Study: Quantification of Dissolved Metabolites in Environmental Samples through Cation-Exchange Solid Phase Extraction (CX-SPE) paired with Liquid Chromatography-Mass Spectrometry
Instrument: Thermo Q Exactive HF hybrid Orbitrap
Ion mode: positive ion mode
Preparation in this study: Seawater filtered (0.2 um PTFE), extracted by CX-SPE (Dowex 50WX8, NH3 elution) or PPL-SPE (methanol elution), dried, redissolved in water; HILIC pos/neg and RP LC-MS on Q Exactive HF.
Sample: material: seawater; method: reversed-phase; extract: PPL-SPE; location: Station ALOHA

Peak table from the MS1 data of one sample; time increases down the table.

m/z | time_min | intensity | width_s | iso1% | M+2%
102.092 | 12.19 | 1.6e5 | 3 | - | -
308.295 | 12.20 | 1.2e5 | 4 | 22 | -
354.337 | 12.20 | 1.3e5 | 4 | 22 | -
124.544 | 12.21 | 4.7e5 | 386 | - | -
124.041 | 12.21 | 8.6e4 | 6 | - | -
110.522 | 12.21 | 3.6e5 | 542 | - | -
94.546 | 12.21 | 1.3e5 | 13 | - | -
377.229 | 12.22 | 6.4e4 | 3 | - | -
384.326 | 12.24 | 9.0e4 | 3 | 31 | -
271.275 | 12.25 | 3.7e5 | 3 | 17 | -
181.014 | 12.25 | 6.4e4 | 4 | - | -
451.275 | 12.26 | 4.3e5 | 3 | 35 | -
95.050 | 12.26 | 1.9e5 | 10 | - | -
102.092 | 12.26 | 1.8e5 | 8 | - | -
263.612 | 12.26 | 7.1e4 | 4 | 41 | -
423.244 | 12.26 | 9.9e4 | 4 | 35 | -
427.369 | 12.27 | 1.1e5 | 3 | 32 | -
123.551 | 12.27 | 1.1e5 | 177 | - | -
479.096 | 12.29 | 2.2e5 | 4 | 29 | -
140.015 | 12.29 | 9.3e4 | 342 | - | -
181.015 | 12.29 | 7.3e4 | 18 | - | -
124.041 | 12.30 | 9.0e4 | 10 | - | -
184.038 | 12.32 | 6.5e4 | 208 | - | -
156.991 | 12.33 | 1.1e5 | 51 | - | -
188.564 | 12.34 | 3.0e5 | 8 | - | -
102.092 | 12.36 | 1.8e5 | 3 | - | -
213.983 | 12.37 | 1.3e5 | 478 | - | -
310.311 | 12.37 | 4.4e5 | 3 | 21 | -
188.563 | 12.39 | 2.7e5 | 3 | - | -
111.021 | 12.40 | 4.2e5 | 10 | - | -
196.017 | 12.40 | 3.9e5 | 433 | - | -
130.522 | 12.40 | 7.3e4 | 33 | - | -
95.050 | 12.42 | 1.8e5 | 9 | - | -
102.092 | 12.43 | 1.5e5 | 5 | - | -
200.008 | 12.43 | 2.9e5 | 505 | - | -
225.030 | 12.46 | 2.3e5 | 504 | - | -
124.041 | 12.47 | 8.7e4 | 7 | - | -
209.077 | 12.47 | 1.4e5 | 14 | - | -
188.564 | 12.49 | 2.9e5 | 19 | - | -
462.343 | 12.50 | 7.4e4 | 4 | - | -
124.041 | 12.52 | 8.8e4 | 5 | - | -
554.177 | 12.52 | 4.0e5 | 3 | 34 | 27
102.092 | 12.52 | 1.7e5 | 8 | - | -
371.102 | 12.52 | 1.2e5 | 3 | - | -
236.172 | 12.53 | 7.1e4 | 3 | - | -
102.041 | 12.55 | 6.6e4 | 4 | - | -
95.050 | 12.58 | 1.6e5 | 2 | - | -
226.180 | 12.59 | 2.3e5 | 4 | 14 | -
405.279 | 12.59 | 1.4e5 | 3 | 19 | -
431.385 | 12.59 | 1.4e5 | 3 | 28 | -
209.154 | 12.59 | 9.5e4 | 3 | - | -
408.309 | 12.59 | 7.7e4 | 2 | - | -
181.014 | 12.59 | 7.4e4 | 3 | - | -
209.043 | 12.59 | 2.4e5 | 454 | - | -
298.311 | 12.61 | 1.3e5 | 5 | 20 | -
384.326 | 12.62 | 4.1e5 | 4 | 26 | -
102.092 | 12.65 | 1.6e5 | 28 | - | -
508.422 | 12.65 | 1.3e5 | 3 | 36 | -
181.015 | 12.67 | 7.7e4 | 6 | - | -
124.041 | 12.67 | 7.4e4 | 8 | - | -
297.279 | 12.67 | 6.5e4 | 3 | - | -
324.326 | 12.68 | 6.9e4 | 8 | - | -
283.263 | 12.69 | 7.3e4 | 7 | - | -
395.277 | 12.70 | 3.3e5 | 3 | 25 | -
209.077 | 12.70 | 1.1e5 | 2 | - | -
390.322 | 12.70 | 9.4e4 | 3 | - | -
244.191 | 12.71 | 3.2e5 | 3 | 15 | -
464.395 | 12.71 | 2.1e5 | 3 | 31 | -
431.385 | 12.71 | 1.8e5 | 3 | 30 | -
408.309 | 12.71 | 8.5e4 | 4 | - | -
111.021 | 12.72 | 4.5e5 | 12 | - | -
226.180 | 12.72 | 2.9e5 | 3 | 15 | -
198.185 | 12.72 | 6.4e4 | 4 | - | -
384.348 | 12.72 | 1.1e5 | 3 | 34 | -
209.154 | 12.72 | 1.0e5 | 4 | - | -
181.014 | 12.73 | 7.4e4 | 3 | - | -
188.564 | 12.75 | 2.6e5 | 1 | - | -
94.546 | 12.75 | 1.3e5 | 14 | - | -
410.363 | 12.75 | 8.6e4 | 3 | - | -
124.041 | 12.76 | 6.9e4 | 4 | - | -
326.378 | 12.76 | 1.0e5 | 10 | - | -
91.030 | 12.78 | 1.5e5 | 27 | - | -
95.050 | 12.79 | 1.5e5 | 23 | - | -
209.077 | 12.79 | 1.0e5 | 5 | - | -
188.564 | 12.79 | 2.5e5 | 6 | - | -
534.437 | 12.79 | 6.6e4 | 3 | - | -
420.369 | 12.80 | 1.9e5 | 3 | 28 | -
288.039 | 12.82 | 6.6e4 | 219 | - | -
324.326 | 12.82 | 8.0e4 | 5 | - | -
181.015 | 12.82 | 7.8e4 | 9 | - | -
326.840 | 12.82 | 7.0e4 | 121 | - | -
111.021 | 12.85 | 4.8e5 | 6 | - | -
490.411 | 12.86 | 1.2e5 | 3 | 43 | -
91.030 | 12.87 | 1.4e5 | 4 | - | -
378.222 | 12.87 | 1.1e5 | 4 | 27 | -
386.342 | 12.88 | 2.9e5 | 4 | 27 | -
326.378 | 12.88 | 1.5e5 | 5 | 25 | -
188.564 | 12.89 | 2.4e5 | 3 | - | -
124.041 | 12.89 | 7.8e4 | 2 | - | -
123.545 | 12.91 | 1.4e5 | 256 | - | -
371.316 | 12.92 | 1.2e5 | 2 | - | -
421.293 | 12.93 | 2.1e5 | 5 | 26 | -
416.338 | 12.93 | 1.0e5 | 4 | 33 | -
446.385 | 12.94 | 1.5e5 | 3 | 23 | -
188.564 | 12.95 | 2.4e5 | 4 | - | -
313.330 | 12.95 | 2.1e5 | 5 | - | -
181.014 | 12.95 | 8.9e4 | 7 | - | -
91.030 | 12.97 | 1.4e5 | 6 | - | -
124.041 | 12.97 | 8.1e4 | 8 | - | -
188.564 | 12.98 | 2.5e5 | 2 | - | -
209.077 | 13.01 | 1.0e5 | 15 | - | -
111.021 | 13.03 | 4.6e5 | 10 | - | -
188.564 | 13.03 | 2.5e5 | 9 | - | -
555.338 | 13.05 | 9.8e4 | 3 | 40 | -
510.280 | 13.06 | 2.9e5 | 4 | 40 | -
138.996 | 13.06 | 1.3e5 | 341 | - | -
527.307 | 13.06 | 6.4e4 | 4 | 48 | -
422.295 | 13.07 | 2.2e5 | 3 | 21 | -
224.012 | 13.07 | 1.0e5 | 165 | - | -
321.316 | 13.08 | 4.0e5 | 3 | 27 | -
383.400 | 13.08 | 1.8e5 | 4 | 29 | -
130.533 | 13.08 | 1.7e5 | 206 | - | -
463.321 | 13.08 | 1.4e5 | 3 | 31 | -
237.661 | 13.08 | 1.1e5 | 3 | - | -
181.015 | 13.08 | 9.2e4 | 4 | - | -
222.527 | 13.08 | 8.1e4 | 15 | - | -
453.293 | 13.08 | 7.3e4 | 3 | - | -
465.269 | 13.08 | 7.3e4 | 3 | - | -
360.324 | 13.08 | 1.0e5 | 3 | - | -
222.529 | 13.08 | 7.3e4 | 4 | - | -
303.305 | 13.08 | 6.6e4 | 3 | - | -
111.541 | 13.09 | 3.0e5 | 8 | - | -
143.061 | 13.09 | 2.7e5 | 222 | - | -
242.199 | 13.09 | 7.1e4 | 4 | - | -
413.267 | 13.09 | 1.6e5 | 3 | 38 | -
436.343 | 13.09 | 1.4e5 | 3 | 24 | -
209.077 | 13.09 | 1.0e5 | 8 | - | -
102.092 | 13.11 | 1.6e5 | 8 | - | -
94.546 | 13.11 | 1.3e5 | 6 | - | -
392.238 | 13.11 | 2.6e5 | 2 | 32 | -
193.974 | 13.12 | 6.9e4 | 348 | - | -
91.030 | 13.13 | 1.5e5 | 7 | - | -
111.021 | 13.14 | 5.2e5 | 7 | - | -
628.196 | 13.14 | 2.8e5 | 3 | 46 | 29
95.050 | 13.15 | 1.4e5 | 9 | - | -
181.015 | 13.17 | 8.8e4 | 12 | - | -
124.041 | 13.18 | 7.1e4 | 6 | - | -
95.050 | 13.19 | 1.4e5 | 3 | - | -
102.092 | 13.20 | 1.5e5 | 2 | - | -
423.309 | 13.21 | 1.7e5 | 3 | 28 | -
216.096 | 13.21 | 1.1e5 | 10 | - | -
94.546 | 13.21 | 1.1e5 | 8 | - | -
492.427 | 13.21 | 6.8e4 | 3 | - | -
352.358 | 13.22 | 8.7e4 | 4 | - | -
95.050 | 13.23 | 1.4e5 | 32 | - | -
188.564 | 13.24 | 2.5e5 | 3 | - | -
156.991 | 13.24 | 1.2e5 | 179 | - | -
209.077 | 13.28 | 1.0e5 | 36 | - | -
216.095 | 13.29 | 1.1e5 | 21 | - | -
181.014 | 13.29 | 9.2e4 | 2 | - | -
188.564 | 13.30 | 2.6e5 | 8 | - | -
448.400 | 13.31 | 7.3e4 | 4 | - | -
102.092 | 13.31 | 1.8e5 | 13 | - | -
124.041 | 13.32 | 6.6e4 | 3 | - | -
91.030 | 13.32 | 1.4e5 | 16 | - | -
111.021 | 13.33 | 5.0e5 | 10 | - | -
109.023 | 13.36 | 2.6e5 | 562 | - | -
111.021 | 13.37 | 5.2e5 | 7 | - | -
124.042 | 13.37 | 6.6e4 | 3 | - | -
181.015 | 13.40 | 1.0e5 | 22 | - | -
188.564 | 13.42 | 2.3e5 | 2 | - | -
188.564 | 13.44 | 2.2e5 | 6 | - | -
216.096 | 13.47 | 1.2e5 | 35 | - | -
102.092 | 13.48 | 1.6e5 | 8 | - | -
419.316 | 13.50 | 7.3e4 | 8 | - | -
188.564 | 13.57 | 2.2e5 | 12 | - | -
205.017 | 13.59 | 1.5e5 | 230 | - | -
91.030 | 13.61 | 1.5e5 | 10 | - | -
102.092 | 13.64 | 1.4e5 | 7 | - | -
91.030 | 13.66 | 1.3e5 | 3 | - | -
702.214 | 13.66 | 2.0e5 | 3 | 64 | 40
91.030 | 13.68 | 1.4e5 | 3 | - | -
368.154 | 13.73 | 1.1e5 | 4 | 23 | -
91.030 | 13.74 | 1.6e5 | 6 | - | -
105.045 | 13.79 | 1.1e5 | 336 | - | -
188.564 | 13.79 | 2.1e5 | 11 | - | -
91.030 | 13.85 | 1.3e5 | 4 | - | -
124.041 | 13.85 | 6.7e4 | 8 | - | -
553.391 | 13.88 | 1.1e5 | 3 | 33 | -
576.467 | 13.88 | 8.8e4 | 3 | 39 | -
91.030 | 13.91 | 1.5e5 | 1 | - | -
91.030 | 13.94 | 1.4e5 | 3 | - | -
368.389 | 13.98 | 1.2e5 | 4 | 33 | -
102.092 | 13.99 | 1.6e5 | 15 | - | -
188.564 | 14.01 | 1.8e5 | 17 | - | -
670.469 | 14.04 | 7.2e4 | 3 | 44 | -
95.050 | 14.05 | 1.2e5 | 20 | - | -
509.505 | 14.05 | 6.6e4 | 3 | 33 | -
95.050 | 14.10 | 9.7e4 | 11 | - | -
776.233 | 14.13 | 1.7e5 | 3 | 57 | 44
484.473 | 14.13 | 1.4e5 | 4 | 36 | -
564.430 | 14.16 | 1.1e5 | 2 | 34 | -
214.943 | 14.22 | 1.8e5 | 300 | - | -
91.030 | 14.23 | 1.2e5 | 2 | - | -
91.030 | 14.27 | 1.2e5 | 3 | - | -
209.077 | 14.32 | 9.0e4 | 43 | - | -
188.564 | 14.32 | 1.8e5 | 6 | - | -
411.363 | 14.32 | 6.9e4 | 3 | - | -
181.015 | 14.33 | 1.2e5 | 135 | - | -
95.050 | 14.36 | 9.7e4 | 73 | - | -
698.500 | 14.38 | 7.3e4 | 3 | 44 | -
112.018 | 14.40 | 2.4e5 | 214 | - | -
188.564 | 14.40 | 1.7e5 | 5 | - | -
91.030 | 14.40 | 1.4e5 | 10 | - | -
582.594 | 14.41 | 1.7e5 | 4 | 34 | -
559.518 | 14.42 | 2.4e5 | 4 | 38 | 7
188.564 | 14.43 | 1.5e5 | 17 | - | -
111.021 | 14.47 | 5.7e5 | 144 | - | -
91.030 | 14.47 | 1.3e5 | 2 | - | -
131.534 | 14.48 | 4.0e5 | 214 | - | -
139.988 | 14.50 | 1.8e5 | 211 | - | -
91.030 | 14.53 | 1.3e5 | 3 | - | -
850.252 | 14.53 | 1.2e5 | 2 | 70 | 59
210.113 | 14.54 | 1.2e5 | 98 | - | -
132.048 | 14.56 | 1.4e5 | 357 | - | -
91.030 | 14.57 | 1.2e5 | 2 | - | -
141.984 | 14.60 | 7.2e4 | 148 | - | -
614.519 | 14.61 | 5.2e5 | 3 | 40 | 7
318.210 | 14.61 | 2.7e5 | 3 | 35 | -
553.370 | 14.61 | 1.5e5 | 3 | 34 | -
338.724 | 14.61 | 7.7e4 | 2 | 38 | -
576.466 | 14.61 | 6.3e4 | 3 | - | -
111.541 | 14.62 | 1.5e5 | 44 | - | -
91.030 | 14.62 | 1.4e5 | 6 | - | -
207.018 | 14.68 | 6.4e4 | 151 | - | -
91.030 | 14.71 | 1.5e5 | 3 | - | -
132.531 | 14.73 | 1.7e5 | 175 | - | -
91.030 | 14.75 | 1.3e5 | 3 | - | -
587.549 | 14.77 | 2.2e5 | 4 | 38 | -
610.625 | 14.77 | 1.4e5 | 4 | 46 | -
91.030 | 14.83 | 1.3e5 | 3 | - | -
91.030 | 14.87 | 1.4e5 | 3 | - | -
762.559 | 14.88 | 2.7e5 | 3 | 48 | 13
685.436 | 14.88 | 2.1e5 | 3 | 44 | 11
188.564 | 14.88 | 1.6e5 | 29 | - | -
216.097 | 14.90 | 1.3e5 | 83 | - | -
258.149 | 14.94 | 1.3e5 | 294 | - | -
233.872 | 14.94 | 1.1e5 | 159 | - | -
91.030 | 14.98 | 1.4e5 | 9 | - | -
231.875 | 15.04 | 1.2e5 | 158 | - | -
216.940 | 15.04 | 1.2e5 | 299 | - | -
210.113 | 15.06 | 1.3e5 | 173 | - | -
110.060 | 15.09 | 1.4e5 | 354 | - | -
593.599 | 15.10 | 2.0e5 | 5 | 37 | -
684.204 | 15.12 | 3.6e5 | 3 | 57 | 39
91.030 | 15.12 | 1.1e5 | 1 | - | -
291.831 | 15.13 | 7.3e4 | 122 | - | -
679.432 | 15.16 | 1.8e5 | 3 | 47 | -
209.108 | 15.16 | 1.6e5 | 337 | - | -
316.155 | 15.24 | 7.8e4 | 234 | - | -
110.522 | 15.26 | 1.1e5 | 10 | - | -
447.348 | 15.26 | 7.3e4 | 2 | - | -
91.030 | 15.27 | 1.3e5 | 5 | - | -
647.460 | 15.29 | 4.5e5 | 3 | 45 | 11
91.030 | 15.36 | 1.3e5 | 7 | - | -
110.522 | 15.38 | 1.0e5 | 3 | - | -
110.522 | 15.44 | 8.8e4 | 4 | - | -
107.050 | 15.44 | 4.5e5 | 496 | - | -
206.154 | 15.45 | 2.7e5 | 370 | - | -
758.223 | 15.51 | 2.2e5 | 4 | 63 | 49
268.064 | 15.55 | 6.7e4 | 259 | - | -
264.160 | 15.57 | 1.3e5 | 311 | - | -
91.030 | 15.62 | 1.2e5 | 7 | - | -
152.107 | 15.64 | 2.6e5 | 367 | - | -
110.522 | 15.64 | 7.8e4 | 10 | - | -
91.030 | 15.69 | 1.2e5 | 71 | - | -
568.567 | 15.75 | 2.8e5 | 6 | 40 | 8
210.205 | 15.77 | 7.1e4 | 293 | - | -
832.242 | 15.84 | 1.3e5 | 4 | 71 | 57
101.116 | 15.89 | 3.3e5 | 360 | - | -
155.154 | 15.89 | 2.9e5 | 331 | - | -
432.260 | 15.90 | 7.3e4 | 227 | - | -
216.096 | 15.97 | 7.7e4 | 22 | - | -
104.107 | 16.19 | 6.4e4 | 133 | - | -
132.102 | 16.26 | 2.3e5 | 311 | - | -
181.012 | 16.27 | 1.2e5 | 88 | - | -
596.599 | 16.29 | 7.3e4 | 7 | 39 | -
223.989 | 16.52 | 2.1e5 | 594 | - | -
216.096 | 16.52 | 6.5e4 | 28 | - | -
415.212 | 16.61 | 1.1e5 | 255 | - | -
475.326 | 16.63 | 2.2e5 | 98 | - | -
824.771 | 16.75 | 9.9e4 | 20 | 58 | 19
162.907 | 16.75 | 9.9e4 | 107 | - | -
203.121 | 16.78 | 7.9e4 | 299 | - | -
97.084 | 16.80 | 7.3e4 | 110 | - | -
371.093 | 16.83 | 8.2e4 | 212 | - | -
203.934 | 16.97 | 6.6e4 | 98 | - | -
852.803 | 16.99 | 9.2e4 | 21 | - | -
284.041 | 17.10 | 9.5e4 | 222 | - | -
233.201 | 17.13 | 1.2e5 | 216 | - | -
187.127 | 17.18 | 2.8e5 | 292 | - | -
460.270 | 17.24 | 8.3e4 | 185 | - | -
229.069 | 17.25 | 2.4e5 | 201 | - | -
260.150 | 17.32 | 3.5e5 | 250 | - | -
217.106 | 17.52 | 6.8e4 | 88 | - | -
210.113 | 17.52 | 7.0e4 | 28 | - | -
382.057 | 17.65 | 1.7e5 | 200 | - | -
250.178 | 17.77 | 1.4e5 | 108 | - | -
397.090 | 17.77 | 9.6e4 | 89 | - | -
241.174 | 17.77 | 8.9e4 | 187 | - | -
228.084 | 17.77 | 1.7e5 | 150 | - | -
365.230 | 17.86 | 8.0e4 | 74 | - | -
432.239 | 17.87 | 1.1e5 | 191 | - | -
450.140 | 17.87 | 7.8e4 | 93 | - | -
437.215 | 17.87 | 7.4e4 | 78 | 29 | -
282.131 | 17.88 | 5.5e5 | 135 | - | -
458.197 | 17.88 | 6.9e4 | 93 | - | -
226.200 | 17.88 | 3.6e5 | 185 | - | -
395.241 | 17.88 | 8.5e4 | 73 | 24 | -
392.134 | 17.88 | 7.9e4 | 158 | - | -
455.095 | 17.88 | 6.6e4 | 81 | - | -
108.081 | 17.89 | 2.1e5 | 193 | - | -
94.066 | 17.90 | 4.6e5 | 204 | - | -
146.980 | 17.93 | 2.7e5 | 215 | - | -
360.275 | 17.93 | 6.6e4 | 165 | - | -
122.097 | 17.94 | 3.9e5 | 194 | 9 | -
214.180 | 17.94 | 1.0e5 | 185 | - | -
200.147 | 17.95 | 1.3e5 | 182 | - | -
114.092 | 17.97 | 5.4e5 | 1 | - | -
137.107 | 17.97 | 2.5e5 | 1 | - | -
101.108 | 17.97 | 2.1e5 | 2 | - | -
150.090 | 17.97 | 2.5e5 | 1 | - | -
183.124 | 17.97 | 1.9e5 | 2 | - | -
222.545 | 17.97 | 1.6e5 | 2 | - | -
230.140 | 17.97 | 8.9e4 | 1 | - | -
256.131 | 17.97 | 7.1e4 | 2 | - | -
156.040 | 17.98 | 1.5e5 | 2 | - | -
